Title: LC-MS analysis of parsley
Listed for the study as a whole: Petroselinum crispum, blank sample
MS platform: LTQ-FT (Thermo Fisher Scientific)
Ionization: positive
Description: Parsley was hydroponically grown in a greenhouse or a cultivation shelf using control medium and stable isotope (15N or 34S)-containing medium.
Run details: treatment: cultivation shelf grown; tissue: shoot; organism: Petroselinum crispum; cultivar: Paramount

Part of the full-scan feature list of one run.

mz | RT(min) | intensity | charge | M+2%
614.3316 | 5.03 | 6.3e4 | - | -
562.9522 | 5.03 | 5.9e4 | - | -
691.1256 | 5.03 | 5.7e4 | - | -
562.0731 | 5.03 | 5.5e4 | - | -
516.9745 | 5.03 | 5.5e4 | - | -
552.9038 | 5.03 | 5.2e4 | - | -
1120.6128 | 5.03 | 4.9e4 | - | -
1124.1130 | 5.03 | 4.8e4 | - | -
677.0211 | 5.03 | 4.5e4 | - | -
560.3227 | 5.03 | 4.5e4 | - | -
675.7497 | 5.03 | 4.3e4 | - | -
959.6797 | 5.03 | 4.2e4 | - | -
614.3484 | 5.03 | 4.0e4 | - | -
964.8254 | 5.07 | 7.0e4 | - | -
519.2120 | 5.07 | 7.0e4 | 1 | -
517.7182 | 5.07 | 6.9e4 | - | -
962.2457 | 5.07 | 5.9e4 | - | -
967.4187 | 5.07 | 5.2e4 | - | -
614.7400 | 5.07 | 4.8e4 | - | -
750.2044 | 5.07 | 4.7e4 | - | -
614.3190 | 5.07 | 4.6e4 | - | -
747.0902 | 5.07 | 4.4e4 | - | -
518.4640 | 5.07 | 4.4e4 | - | -
673.2217 | 5.07 | 4.4e4 | - | -
561.1968 | 5.07 | 4.3e4 | - | -
843.0974 | 5.07 | 4.3e4 | - | -
552.8900 | 5.07 | 4.2e4 | - | -
257.9769 | 9.39 | 4.3e4 | - | -
789.8367 | 9.42 | 7.1e4 | - | -
691.1093 | 9.45 | 1.2e5 | - | -
502.6279 | 9.45 | 8.3e4 | - | -
368.5980 | 9.45 | 4.5e4 | - | -
425.3022 | 9.45 | 4.2e4 | - | -
460.7428 | 9.45 | 4.0e4 | - | -
425.9521 | 9.53 | 7.7e4 | - | -
502.6194 | 9.55 | 1.1e5 | - | -
243.9969 | 9.55 | 4.1e4 | - | -
537.9347 | 9.58 | 6.7e4 | - | -
213.0179 | 9.58 | 4.0e4 | - | -
539.9305 | 9.61 | 5.5e4 | - | -
639.8844 | 9.61 | 4.9e4 | - | -
267.0118 | 9.61 | 4.8e4 | - | -
394.9214 | 9.64 | 9.0e4 | - | -
460.7411 | 9.64 | 7.8e4 | - | -
368.5942 | 9.64 | 7.2e4 | - | -
538.9353 | 9.66 | 4.4e4 | - | -
426.9527 | 9.66 | 3.9e4 | - | -
1105.7469 | 9.69 | 9.8e4 | - | -
552.8990 | 9.69 | 9.7e4 | - | -
439.9322 | 9.69 | 8.8e4 | - | -
921.4666 | 9.69 | 8.1e4 | - | -
502.6422 | 9.69 | 5.7e4 | - | -
640.8805 | 9.69 | 5.6e4 | - | -
614.3444 | 9.69 | 5.3e4 | - | -
691.1354 | 9.69 | 4.4e4 | - | -
241.9984 | 9.72 | 1.0e5 | 1 | 56
394.9730 | 9.72 | 5.3e4 | - | -
582.9074 | 9.72 | 4.7e4 | - | -
747.8663 | 9.72 | 4.0e4 | - | -
368.5831 | 9.74 | 7.6e4 | - | -
197.0399 | 9.74 | 5.9e4 | - | -
218.9836 | 9.74 | 5.8e4 | - | -
558.5846 | 9.74 | 4.4e4 | - | -
213.0180 | 9.74 | 4.1e4 | - | -
234.9609 | 9.74 | 3.9e4 | - | -
502.6254 | 9.77 | 1.5e5 | - | -
257.9770 | 9.77 | 1.4e5 | - | -
425.9522 | 9.77 | 1.2e5 | - | -
192.0618 | 9.77 | 1.1e5 | - | -
243.0004 | 9.77 | 5.9e4 | - | -
750.9868 | 9.77 | 4.6e4 | - | -
218.9828 | 9.77 | 3.9e4 | - | -
518.0909 | 9.80 | 1.1e5 | - | -
394.9099 | 9.80 | 9.9e4 | - | -
519.5867 | 9.80 | 8.6e4 | 2 | -
638.8835 | 9.80 | 7.6e4 | - | -
841.1273 | 9.80 | 6.3e4 | - | -
517.5945 | 9.80 | 5.6e4 | - | -
1122.7054 | 9.80 | 5.6e4 | - | -
400.9387 | 9.80 | 4.3e4 | - | -
552.8456 | 9.80 | 3.9e4 | - | -
748.6440 | 9.83 | 1.5e5 | - | -
1122.3603 | 9.83 | 1.3e5 | - | -
481.1348 | 9.83 | 1.2e5 | - | -
1125.8703 | 9.83 | 1.2e5 | - | -
1105.7249 | 9.83 | 1.1e5 | - | -
839.1665 | 9.83 | 9.5e4 | - | -
483.7211 | 9.83 | 9.1e4 | - | -
425.2918 | 9.83 | 8.7e4 | - | -
751.7710 | 9.83 | 8.2e4 | - | -
480.4926 | 9.83 | 8.1e4 | - | -
483.0719 | 9.83 | 7.9e4 | - | -
1129.4038 | 9.83 | 6.9e4 | - | -
539.9321 | 9.83 | 6.8e4 | - | -
480.8136 | 9.83 | 5.7e4 | - | -
296.9703 | 9.83 | 5.6e4 | - | -
553.9127 | 9.83 | 5.5e4 | - | -
842.1112 | 9.83 | 5.1e4 | - | -
641.8823 | 9.83 | 5.0e4 | - | -
449.3802 | 9.83 | 4.6e4 | - | -
517.3462 | 9.83 | 4.4e4 | - | -
847.0654 | 9.85 | 1.2e5 | - | -
439.9323 | 9.85 | 1.2e5 | - | -
520.7142 | 9.85 | 1.0e5 | - | -
460.7339 | 9.85 | 7.6e4 | - | -
460.7278 | 9.85 | 7.2e4 | - | -
441.9298 | 9.85 | 5.7e4 | - | -
516.7274 | 9.85 | 5.3e4 | - | -
451.0697 | 9.85 | 4.8e4 | - | -
282.9904 | 9.85 | 4.4e4 | - | -
527.0737 | 9.85 | 4.1e4 | - | -
518.8378 | 9.88 | 1.1e5 | - | -
368.5880 | 9.88 | 8.4e4 | - | -
560.7596 | 9.88 | 7.3e4 | - | -
562.5121 | 9.88 | 7.0e4 | - | -
516.2335 | 9.88 | 6.5e4 | - | -
840.1456 | 9.88 | 6.3e4 | - | -
480.1722 | 9.88 | 5.8e4 | - | -
654.8613 | 9.88 | 5.5e4 | - | -
611.6066 | 9.88 | 5.1e4 | - | -
554.9136 | 9.88 | 4.8e4 | - | -
448.5404 | 9.88 | 4.6e4 | - | -
483.3963 | 9.88 | 4.3e4 | - | -
560.3231 | 9.91 | 1.5e5 | - | -
563.8339 | 9.91 | 1.2e5 | - | -
613.6916 | 9.91 | 1.2e5 | - | -
610.5688 | 9.91 | 1.1e5 | - | -
266.0167 | 9.91 | 1.1e5 | 1 | 29
192.0611 | 9.91 | 9.6e4 | - | -
197.0408 | 9.91 | 8.5e4 | - | -
1353.9940 | 9.91 | 8.4e4 | - | -
671.9656 | 9.91 | 8.1e4 | - | -
845.0768 | 9.91 | 7.6e4 | - | -
552.8547 | 9.91 | 7.4e4 | - | -
467.9271 | 9.91 | 7.3e4 | - | -
208.0394 | 9.91 | 6.6e4 | - | -
561.6345 | 9.91 | 6.1e4 | - | -
234.9612 | 9.91 | 5.5e4 | - | -
1118.8719 | 9.91 | 5.5e4 | - | -
450.7874 | 9.91 | 5.1e4 | - | -
559.8873 | 9.91 | 4.4e4 | - | -
469.9242 | 9.91 | 4.1e4 | - | -
410.9507 | 9.91 | 4.1e4 | - | -
151.0352 | 9.91 | 4.0e4 | - | -
267.0132 | 9.94 | 1.2e5 | 1 | -
846.0696 | 9.94 | 1.1e5 | - | -
963.5336 | 9.94 | 8.7e4 | - | -
1343.8839 | 9.94 | 8.6e4 | - | -
519.9620 | 9.94 | 8.3e4 | 1 | -
450.5051 | 9.94 | 8.1e4 | - | -
394.9148 | 9.94 | 7.9e4 | - | -
482.1014 | 9.94 | 7.8e4 | - | -
559.4522 | 9.94 | 7.8e4 | - | -
1348.9167 | 9.94 | 7.5e4 | - | -
520.3378 | 9.94 | 7.0e4 | - | -
564.7185 | 9.94 | 6.4e4 | - | -
296.9704 | 9.94 | 6.3e4 | - | -
745.5427 | 9.94 | 5.4e4 | - | -
151.0347 | 9.94 | 4.9e4 | - | -
450.2233 | 9.94 | 4.8e4 | - | -
957.1292 | 9.94 | 4.8e4 | - | -
670.7129 | 9.94 | 4.6e4 | - | -
440.9326 | 9.94 | 4.6e4 | - | -
564.2765 | 9.94 | 4.2e4 | - | -
502.6185 | 9.96 | 1.4e5 | - | -
1382.1476 | 9.96 | 1.4e5 | - | -
612.6471 | 9.96 | 1.3e5 | - | -
966.1201 | 9.96 | 9.4e4 | - | -
615.7914 | 9.96 | 8.7e4 | - | -
481.7789 | 9.96 | 8.4e4 | - | -
479.8521 | 9.96 | 8.0e4 | - | -
960.9616 | 9.96 | 7.6e4 | - | -
425.2985 | 9.96 | 7.0e4 | - | -
674.4836 | 9.96 | 6.7e4 | - | -
483.9046 | 9.96 | 6.6e4 | - | -
394.9736 | 9.96 | 6.4e4 | - | -
213.0179 | 9.96 | 5.9e4 | - | -
208.0385 | 9.96 | 5.8e4 | - | -
581.9073 | 9.96 | 5.0e4 | - | -
449.9421 | 9.96 | 4.7e4 | - | -
749.4231 | 9.96 | 4.7e4 | - | -
655.8623 | 9.96 | 4.2e4 | - | -
789.8317 | 9.99 | 1.2e5 | - | -
502.6322 | 9.99 | 1.1e5 | - | -
394.9261 | 9.99 | 7.5e4 | - | -
368.5985 | 9.99 | 5.8e4 | - | -
460.7468 | 9.99 | 5.8e4 | - | -
371.9570 | 9.99 | 5.7e4 | - | -
552.9088 | 10.05 | 5.5e4 | - | -
502.6453 | 10.05 | 4.5e4 | - | -
614.3449 | 10.08 | 4.0e4 | - | -
552.8601 | 10.71 | 7.2e4 | - | -
274.8733 | 10.71 | 4.2e4 | - | -
610.7192 | 10.73 | 1.3e5 | 1 | 50
526.7578 | 10.73 | 1.1e5 | - | -
862.6041 | 10.73 | 1.1e5 | 1 | 82
510.7839 | 10.73 | 9.4e4 | - | -
930.5922 | 10.73 | 7.1e4 | 1 | 92
442.7961 | 10.73 | 7.0e4 | - | -
764.6665 | 10.73 | 6.8e4 | - | -
